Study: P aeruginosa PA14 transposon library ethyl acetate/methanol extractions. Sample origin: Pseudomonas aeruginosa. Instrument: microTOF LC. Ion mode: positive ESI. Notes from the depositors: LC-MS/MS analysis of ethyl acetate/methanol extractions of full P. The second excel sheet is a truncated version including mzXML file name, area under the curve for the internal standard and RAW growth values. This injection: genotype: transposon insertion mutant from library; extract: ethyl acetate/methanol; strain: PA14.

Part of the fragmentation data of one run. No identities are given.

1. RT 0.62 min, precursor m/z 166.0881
103.0548 <999>  120.0810 <808>  91.0547 <222>  77.0374 <161>  121.0841 <91>  93.0714 <82>  95.0500 <79>  105.0460 <79>  104.0566 <72>  119.0729 <61>  118.0665 <55>  92.0488 <42>  79.0487 <34>  106.0468 <23>  96.0479 <21>

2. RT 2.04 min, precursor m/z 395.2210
110.0741 <999>  155.0947 <786>  266.1254 <654>  217.1199 <564>  249.0996 <448>  363.1796 <204>  248.1203 <189>  302.1591 <184>  322.1701 <182>  345.1650 <151>  183.1563 <134>  181.0971 <123>  245.1112 <123>  138.0611 <116>  238.1255 <108>  231.0985 <105>  314.1734 <105>  340.2068 <105>  209.0954 <103>  339.2104 <99>  267.1298 <97>  199.1208 <92>  346.1564 <92>  328.1451 <90>  211.0952 <86>  221.1053 <86>  160.0784 <83>  220.1175 <83>  257.0920 <83>  136.0760 <79>  168.0894 <79>  204.0738 <79>  87.1024 <77>  252.1488 <77>  316.1855 <77>  101.0719 <75>

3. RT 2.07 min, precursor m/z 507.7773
217.1194 <999>  314.1732 <606>  266.1261 <395>  474.2082 <292>  363.1799 <275>  345.1664 <231>  110.0709 <215>  346.1557 <181>  300.1493 <175>  235.1196 <163>  208.1076 <156>  318.1537 <145>  155.0946 <144>  491.2300 <137>  181.0986 <136>  328.1867 <122>  191.0805 <111>  237.1200 <108>  218.1111 <90>  328.6927 <88>  446.2138 <72>  473.2220 <66>  249.1026 <65>  223.1252 <63>  475.2112 <62>  364.1809 <60>  252.1538 <56>  347.1520 <55>  199.1191 <54>  337.2022 <54>  246.1204 <53>  273.1619 <53>  70.0651 <51>  263.1301 <50>  198.1239 <49>  281.0615 <49>

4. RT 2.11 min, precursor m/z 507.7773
217.1189 <999>  314.1707 <396>  345.1658 <352>  266.1245 <350>  363.1797 <309>  346.1523 <251>  110.0714 <246>  474.2107 <195>  475.2121 <181>  208.1100 <168>  235.1166 <148>  237.1157 <134>  473.2268 <129>  491.2310 <119>  328.6855 <117>  207.1055 <113>  191.0832 <111>  328.1477 <108>  327.1508 <106>  446.2170 <102>  476.2619 <102>  218.1209 <99>  182.1023 <85>  296.1624 <82>  337.1887 <82>  155.0905 <81>  180.1136 <79>  329.1865 <78>  347.1672 <75>  183.1516 <71>  181.0963 <68>  456.2103 <68>  267.1261 <65>  272.1304 <65>  226.1208 <64>  209.0890 <63>

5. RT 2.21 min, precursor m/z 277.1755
183.1506 <999>  211.1418 <756>  70.0654 <507>  169.1324 <503>  244.1305 <318>  84.0432 <285>  197.1320 <212>  227.1072 <200>  100.0777 <196>  86.0963 <165>  264.2073 <145>  147.0715 <143>  130.0489 <137>  194.1342 <137>  241.1566 <119>  151.1277 <109>  181.1356 <108>  170.1356 <95>  198.1315 <88>  98.0575 <78>  212.1475 <77>  94.0533 <73>  199.1107 <65>  115.0867 <64>  134.0908 <64>  69.0483 <60>  102.0550 <60>  196.1535 <60>  213.1473 <60>  148.0801 <59>  68.0509 <54>  167.1658 <54>  120.0838 <52>  153.1392 <52>  245.1293 <52>  195.0036 <51>

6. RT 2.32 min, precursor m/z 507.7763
217.1161 <999>  266.1247 <519>  314.1748 <500>  70.0636 <468>  181.0965 <373>  300.1533 <319>  155.0913 <301>  474.2036 <256>  235.1181 <241>  363.1859 <241>  346.1489 <210>  191.0869 <192>  315.1670 <192>  345.1572 <178>  218.1234 <172>  294.1198 <152>  238.1283 <149>  227.1138 <146>  491.2419 <146>  286.1505 <129>  110.0723 <123>  448.2691 <118>  208.1001 <115>  383.0446 <115>  446.2016 <115>  281.1371 <112>  249.0982 <106>  263.1422 <106>  295.1483 <106>  84.0460 <103>  105.0711 <103>  455.1903 <103>  246.1176 <100>  328.6790 <100>  186.1341 <98>  296.1509 <98>

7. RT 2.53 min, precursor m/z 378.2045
229.1534 <999>  212.1082 <395>  184.1152 <368>  167.0838 <365>  201.1209 <351>  309.1471 <316>  175.0745 <305>  195.0795 <167>  183.1434 <159>  291.1641 <145>  185.1099 <140>  139.0889 <137>  289.1337 <135>  213.0896 <123>  324.1348 <123>  116.0663 <118>  197.0825 <118>  230.1553 <118>  125.0726 <110>  115.0385 <107>  301.0798 <102>  131.0812 <96>  157.0650 <96>  159.0815 <93>  155.1171 <91>  247.1230 <91>  272.1462 <91>  86.1007 <88>  264.1316 <85>  112.0393 <82>  292.2092 <82>  316.1461 <82>  170.1767 <80>  225.1103 <80>  232.0877 <77>  120.0834 <74>

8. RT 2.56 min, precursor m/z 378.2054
229.1536 <999>  167.0808 <971>  212.1063 <577>  70.0659 <373>  184.1073 <311>  157.0641 <304>  316.1612 <280>  195.0763 <277>  175.0761 <256>  115.0864 <232>  298.1450 <232>  263.1470 <207>  300.1154 <197>  185.0570 <173>  211.1414 <173>  309.1506 <173>  201.1185 <169>  183.1518 <162>  280.1687 <162>  203.0725 <156>  210.1145 <156>  168.0877 <152>  151.0791 <142>  86.0967 <138>  270.1471 <135>  181.1412 <131>  185.1152 <131>  308.1555 <131>  111.0940 <128>  248.0800 <128>  110.0685 <124>  96.0416 <121>  121.0774 <121>  217.1297 <121>  351.1391 <121>  103.0811 <118>

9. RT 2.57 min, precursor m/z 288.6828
178.1339 <999>  110.0727 <540>  223.1580 <412>  116.0706 <248>  251.1449 <219>  159.0718 <147>  111.0739 <120>  95.0634 <110>  160.0784 <95>  224.1585 <81>  243.1510 <79>  70.0662 <77>  84.0773 <74>  192.1474 <72>  238.0886 <72>  72.0784 <68>  103.9501 <66>  202.0894 <66>  71.0647 <58>  175.1181 <58>  221.1494 <58>  252.1486 <56>  98.0635 <54>  270.1625 <54>  83.0634 <52>  86.0999 <52>  234.1377 <39>

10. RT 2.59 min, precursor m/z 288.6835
110.0718 <999>  178.1348 <918>  223.1572 <813>  224.1564 <264>  116.0701 <192>  70.0663 <175>  206.1274 <162>  251.1485 <162>  234.1249 <153>  211.1507 <135>  95.0559 <133>  216.1164 <107>  83.0530 <85>  107.0641 <85>  111.0778 <81>  119.0589 <81>  202.0804 <81>  155.0855 <79>  200.1008 <79>  122.0754 <77>  121.0423 <70>  165.0193 <70>  193.1383 <70>  208.1051 <70>  252.1541 <68>  207.1309 <66>  87.0964 <63>  285.1696 <63>  93.0420 <61>  133.0003 <61>  141.0807 <61>  184.0871 <61>  222.1743 <61>  179.1441 <59>  166.0609 <57>  229.1644 <55>

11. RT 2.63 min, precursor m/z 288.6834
110.0727 <999>  223.1560 <992>  178.1345 <659>  116.0708 <202>  224.1538 <202>  251.1536 <157>  70.0653 <133>  252.1577 <94>  95.0601 <90>  111.0768 <87>  86.0940 <80>  179.1320 <79>  181.1087 <69>  234.1300 <68>  121.0424 <62>  93.0445 <55>  81.0465 <48>  151.1028 <48>  250.0782 <45>  87.0965 <43>  105.0384 <43>  207.1317 <42>  123.0564 <40>  231.1179 <40>  251.2589 <39>  138.0611 <35>  210.1533 <35>  233.1380 <35>  137.0817 <33>  165.1341 <33>  183.1585 <33>  202.1168 <32>  228.1140 <32>  246.1323 <32>  287.1807 <32>  192.1564 <31>

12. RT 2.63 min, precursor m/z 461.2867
263.1413 <999>  360.1913 <886>  197.1264 <235>  264.1384 <214>  70.0652 <199>  169.1345 <178>  215.1432 <112>  361.2035 <78>  195.1101 <76>  364.2235 <70>  293.2675 <69>  213.1255 <64>  251.1358 <64>  348.1953 <57>  294.1852 <48>  222.0511 <47>  238.0986 <47>  265.1468 <46>  126.0513 <44>  362.2023 <44>  249.1077 <43>  325.1919 <43>  247.1334 <40>  319.2192 <40>  318.1382 <39>  345.1806 <39>  127.0552 <38>  178.1426 <38>  201.1302 <38>  98.0573 <36>  320.2108 <36>  73.0831 <35>  199.1373 <35>  223.1593 <35>  252.1387 <33>  459.2837 <33>

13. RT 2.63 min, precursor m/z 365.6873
167.0809 <999>  244.1633 <630>  217.1348 <445>  147.1116 <438>  245.1649 <221>  70.0651 <140>  226.1510 <137>  129.1039 <124>  215.0871 <124>  237.1161 <124>  130.0877 <111>  122.0614 <103>  324.1352 <103>  120.0836 <84>  227.1528 <84>  157.1004 <82>  246.1306 <79>  112.1312 <76>  168.0488 <76>  84.0774 <74>  218.0513 <74>  350.1726 <74>  110.0686 <63>  208.1544 <63>  218.1455 <63>  234.0830 <63>  197.0738 <61>  221.1875 <61>  195.0834 <55>  213.0819 <55>  347.1612 <53>  264.1513 <50>

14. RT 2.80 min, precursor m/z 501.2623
230.1157 <999>  337.2235 <442>  233.1275 <372>  213.0893 <345>  301.1907 <251>  252.1379 <246>  183.1531 <235>  136.0755 <215>  155.0813 <197>  261.1252 <195>  204.1389 <184>  217.1357 <184>  70.0649 <182>  231.1158 <175>  408.1898 <153>  338.2287 <146>  329.1890 <118>  245.1252 <112>  399.2022 <112>  240.1758 <107>  365.2199 <94>  476.2469 <91>  390.1783 <72>  86.1000 <71>  268.1642 <71>  363.1794 <67>  296.8371 <66>  127.0876 <63>  253.1432 <60>  415.1963 <58>  262.1386 <57>  302.1431 <56>  318.1451 <55>  445.9805 <53>  234.1222 <51>  387.2047 <51>

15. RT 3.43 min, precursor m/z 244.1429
159.0694 <999>  175.0667 <372>  172.0732 <369>  242.1598 <283>  158.0568 <252>  184.0719 <234>  185.0825 <174>  176.0552 <142>  168.0707 <138>  144.0485 <135>  186.0811 <128>  116.0523 <121>  173.0775 <121>  183.0589 <121>  130.0588 <117>  213.1090 <117>  179.0023 <113>  197.0820 <103>  226.1342 <96>  242.2665 <96>  144.8375 <89>  155.0612 <85>  189.0054 <85>  146.0675 <74>  160.0779 <71>  200.0822 <71>  154.0706 <67>  212.1052 <57>

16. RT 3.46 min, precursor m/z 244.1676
244.1680 <999>  159.0685 <832>  184.0740 <391>  185.0793 <268>  172.0753 <263>  160.0720 <162>  154.0626 <88>  188.0687 <79>  175.0669 <75>  146.0645 <72>  200.1000 <72>  174.0531 <70>  203.0867 <70>  202.0887 <68>  130.0644 <64>  176.0719 <64>  120.0481 <61>  156.0826 <61>  170.0597 <61>  171.0670 <61>  183.0673 <61>  210.0860 <57>  242.1610 <57>  158.0589 <55>  199.1004 <53>  212.1050 <48>  186.0555 <42>

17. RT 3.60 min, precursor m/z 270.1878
270.1863 <999>  184.0743 <572>  185.0821 <351>  172.0789 <327>  159.0698 <315>  158.0602 <176>  206.0410 <145>  146.0600 <109>  207.0441 <106>  175.0673 <94>  186.0850 <94>  240.0594 <94>  188.0604 <91>  179.0707 <85>  200.1031 <82>  218.0884 <82>  170.0684 <76>  176.8937 <76>  120.0484 <73>  224.0456 <70>  183.0677 <67>  198.1217 <64>  160.0781 <61>  184.9440 <58>

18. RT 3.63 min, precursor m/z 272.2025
272.2005 <999>  184.0746 <435>  270.1872 <330>  172.0764 <175>  185.0817 <136>  168.0860 <118>  160.0832 <66>  129.0350 <62>  120.0483 <61>  159.0723 <50>  226.1247 <50>  187.0912 <48>  70.0740 <46>  186.0625 <46>  224.0590 <41>  158.0761 <37>  167.1053 <36>

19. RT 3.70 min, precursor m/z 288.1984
288.1960 <999>  159.0665 <426>  270.1917 <354>  172.0761 <288>  286.1851 <229>  184.0749 <192>  176.0750 <162>  188.0694 <153>  175.0633 <148>  198.0929 <133>  160.0785 <130>  158.0604 <81>  191.0533 <81>  186.0606 <79>  200.1007 <79>  183.0997 <76>  185.0830 <69>  162.0544 <64>  177.0727 <62>  199.0921 <62>  189.0848 <59>  272.1820 <59>  163.0642 <57>  181.0897 <57>  269.1576 <54>  171.0676 <52>  156.0793 <49>  213.1095 <49>  174.0569 <47>  268.1859 <47>  271.1902 <47>  168.0268 <42>  240.1434 <42>

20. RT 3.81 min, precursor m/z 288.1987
288.1945 <999>  159.0676 <468>  286.1818 <366>  160.0781 <306>  172.0770 <221>  175.0628 <170>  270.1822 <168>  198.0922 <153>  184.0744 <147>  199.0982 <141>  162.0550 <134>  185.0828 <130>  271.1966 <124>  174.0949 <116>  210.1293 <87>  241.1471 <79>  163.0598 <77>  212.1090 <72>  202.0983 <62>  147.0679 <58>  128.0556 <56>  158.0603 <56>  161.0798 <56>  247.1228 <56>  158.1485 <52>  170.1017 <52>  189.0934 <52>  226.1335 <52>  168.0793 <50>  228.1328 <50>  173.0790 <43>  242.1578 <43>  159.1440 <39>  268.1753 <39>

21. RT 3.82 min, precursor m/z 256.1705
198.0937 <999>  184.0749 <624>  159.0690 <517>  183.0665 <374>  175.0635 <201>  158.0648 <194>  156.0807 <172>  185.0810 <159>  171.0684 <153>  212.1079 <151>  172.0765 <150>  186.0532 <143>  256.1702 <140>  174.0529 <133>  196.0725 <111>  226.1190 <108>  130.0661 <93>  132.0368 <93>  197.0849 <93>  199.0945 <90>  146.0601 <87>  104.0605 <81>  160.0753 <75>  188.0646 <72>  173.0809 <66>  162.0543 <64>  240.1346 <50>  116.0594 <49>  210.0866 <49>  200.0726 <46>  202.0945 <46>  69.0745 <44>  213.1093 <44>  228.1424 <43>  145.0603 <40>  158.9431 <40>

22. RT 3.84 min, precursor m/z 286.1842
286.1804 <999>  184.0751 <487>  159.0667 <479>  198.0884 <455>  186.0918 <296>  183.0731 <272>  175.0642 <264>  284.1959 <260>  160.0731 <207>  185.0841 <203>  172.0823 <191>  201.0798 <191>  199.0885 <154>  162.0552 <150>  176.0693 <150>  202.0888 <150>  270.1826 <150>  213.0717 <146>  200.1058 <142>  268.1639 <126>  158.0600 <122>  196.0274 <114>  227.0457 <110>  259.9196 <110>  224.0970 <97>  227.1305 <97>  255.1426 <97>  174.0816 <93>  67.0499 <89>  197.0820 <89>  158.8142 <85>  194.0068 <85>  226.1245 <85>  173.0822 <81>  196.1256 <77>

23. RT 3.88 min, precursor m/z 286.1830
286.1817 <999>  184.0770 <555>  175.0618 <441>  198.0925 <301>  162.0542 <278>  186.0583 <278>  158.0571 <275>  174.0556 <272>  172.0779 <242>  159.0704 <237>  185.0826 <161>  188.0719 <155>  160.0732 <143>  284.1656 <134>  213.1192 <129>  200.0763 <108>  161.0472 <102>  202.0889 <99>  226.1216 <99>  201.0753 <93>  128.0554 <88>  197.0911 <88>  147.0796 <82>  176.0638 <82>  271.2002 <79>  119.0725 <76>  155.9754 <76>  167.0806 <73>  183.0542 <73>  240.1382 <73>  284.2440 <73>  170.1015 <70>  156.0840 <67>  258.2065 <64>  144.0409 <58>  154.0628 <58>

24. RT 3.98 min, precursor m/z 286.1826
286.1792 <999>  159.0686 <626>  184.0772 <515>  198.0917 <400>  162.0553 <392>  175.0639 <378>  172.0740 <369>  176.0724 <285>  156.0791 <234>  186.0837 <222>  174.0515 <201>  188.0685 <201>  199.0890 <166>  160.0782 <156>  158.0605 <146>  210.0886 <125>  183.0695 <123>  146.0601 <115>  212.1056 <105>  163.8258 <92>  226.1154 <90>  284.2102 <84>  144.0452 <82>  185.0854 <82>  202.0802 <74>  214.1109 <74>  228.1385 <62>  244.0064 <59>  173.0790 <55>  213.1207 <55>  256.1726 <51>  83.0866 <49>  155.0853 <49>  181.0810 <49>  240.1385 <49>  270.1832 <47>

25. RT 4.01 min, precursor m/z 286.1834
198.0944 <999>  159.0672 <699>  184.0765 <607>  175.0603 <525>  183.0682 <435>  172.0770 <431>  212.1042 <321>  185.0919 <298>  284.2057 <282>  240.1375 <259>  174.0624 <206>  158.0614 <204>  162.0571 <199>  188.0662 <181>  160.0735 <149>  254.1576 <144>  130.0660 <135>  147.0669 <135>  146.0598 <124>  270.1832 <124>  215.0868 <119>  189.0815 <115>  170.0603 <108>  199.0946 <105>  202.0841 <105>  200.1125 <103>  226.1303 <103>  173.0827 <99>  129.0708 <87>  268.1802 <83>  187.0648 <80>  144.0467 <73>  228.1522 <73>  142.0666 <71>  211.0950 <71>  136.1205 <69>

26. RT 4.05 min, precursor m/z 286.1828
286.1817 <999>  198.0920 <365>  159.0687 <335>  184.0764 <275>  175.0659 <267>  172.0763 <219>  183.0660 <145>  185.0793 <124>  162.0546 <120>  199.1000 <119>  170.0553 <80>  188.0649 <75>  160.0723 <73>  240.1425 <69>  156.0820 <68>  212.1133 <67>  176.0697 <64>  174.0554 <62>  158.0581 <59>  284.2031 <54>  172.9655 <50>  202.0921 <48>  196.0728 <47>  244.1689 <46>  270.1908 <44>  144.0468 <41>  162.9380 <41>  167.0811 <41>  200.0712 <41>  226.1259 <41>  187.0638 <40>  93.0728 <37>  117.0574 <37>  120.0486 <37>  171.0678 <37>  173.0795 <37>

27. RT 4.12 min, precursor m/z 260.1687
260.1679 <999>  175.0653 <359>  188.0728 <77>  146.0621 <64>  147.0684 <57>  176.0688 <48>  189.0781 <21>  186.0599 <8>  148.0743 <8>

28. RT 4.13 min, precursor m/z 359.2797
260.1656 <999>  261.1703 <153>  175.0632 <147>  176.0732 <58>  292.1668 <36>  299.1485 <36>  260.9089 <34>  218.0895 <31>  262.1805 <25>

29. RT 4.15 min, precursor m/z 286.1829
286.1817 <999>  159.0678 <415>  198.0917 <283>  184.0756 <279>  175.0623 <210>  172.0756 <160>  162.0569 <134>  185.0812 <134>  186.0637 <131>  199.0982 <108>  183.0685 <95>  158.0609 <89>  160.0721 <81>  284.2016 <75>  270.1945 <66>  188.0809 <64>  130.0669 <61>  212.1099 <53>  146.0585 <51>  120.0441 <45>  171.0698 <45>  214.1198 <45>  176.0675 <40>  180.0854 <39>  197.0798 <38>  200.0758 <38>  156.0827 <35>  226.1241 <34>  256.1630 <32>  181.0900 <31>  213.1174 <30>  244.1663 <28>  149.0725 <27>  269.1925 <27>  197.9698 <24>  208.0043 <24>

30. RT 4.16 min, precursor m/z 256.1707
186.0553 <999>  256.1737 <861>  175.0638 <657>  184.0778 <450>  188.0739 <363>  185.0811 <358>  159.0642 <351>  147.0674 <327>  174.0562 <225>  146.0589 <191>  168.0797 <136>  202.0826 <136>  198.0858 <127>  189.0763 <122>  172.0796 <120>  180.0792 <87>  143.0715 <80>  214.0787 <76>  176.0729 <71>  160.0722 <67>  133.0593 <51>  162.0575 <51>  227.1428 <42>
